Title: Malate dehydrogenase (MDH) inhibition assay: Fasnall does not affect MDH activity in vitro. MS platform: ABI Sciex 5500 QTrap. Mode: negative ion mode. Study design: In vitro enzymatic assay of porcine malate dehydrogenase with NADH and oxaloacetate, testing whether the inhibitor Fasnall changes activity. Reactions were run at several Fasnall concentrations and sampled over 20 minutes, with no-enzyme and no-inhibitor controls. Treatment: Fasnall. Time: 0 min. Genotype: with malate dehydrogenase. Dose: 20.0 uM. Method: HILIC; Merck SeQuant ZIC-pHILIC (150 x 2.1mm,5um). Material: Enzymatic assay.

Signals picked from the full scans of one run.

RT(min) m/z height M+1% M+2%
6.02 408.011 2.4e2 - -
6.05 272.900 4.8e4 - -
6.06 128.035 4.1e2 - -
6.08 120.012 2.8e4 - -
6.11 79.957 1.0e3 - -
6.16 88.040 5.5e3 - -
6.16 78.960 6.2e2 - -
6.19 102.056 7.2e3 - -
6.23 99.009 4.7e3 - -
6.40 79.957 1.2e3 - -
6.43 88.040 7.0e3 - -
6.53 88.040 6.1e3 - -
6.59 88.040 6.1e3 - -
6.59 272.900 6.1e3 - -
6.69 408.011 9.4e1 - -
6.71 88.040 7.4e3 - -
6.71 102.056 6.6e3 - -
6.73 120.012 1.5e6 - -
6.76 78.960 2.7e2 - -
6.79 120.012 1.6e6 - -
6.83 128.035 1.7e3 - -
6.84 88.040 7.0e3 - -
6.91 73.033 1.6e4 - -
6.92 88.040 5.6e3 - -
7.11 272.900 6.2e2 - -
7.19 272.900 7.0e2 - -
7.26 79.957 1.0e3 - -
7.52 99.009 4.0e3 - -
7.54 71.014 1.6e4 - -
7.56 71.014 5.6e4 - -
7.57 115.004 1.7e5 - -
7.59 408.011 1.3e2 - -
7.97 87.009 2.3e5 - -
7.97 408.011 6.3e1 - -
8.00 88.040 2.7e4 - -
8.21 408.011 6.3e1 - -
8.31 408.011 1.3e2 - -
11.21 173.009 2.1e3 - -
11.31 111.009 1.1e4 - -
11.86 156.078 9.2e1 - -
12.97 131.083 1.8e3 - -
13.08 156.078 2.1e2 - -
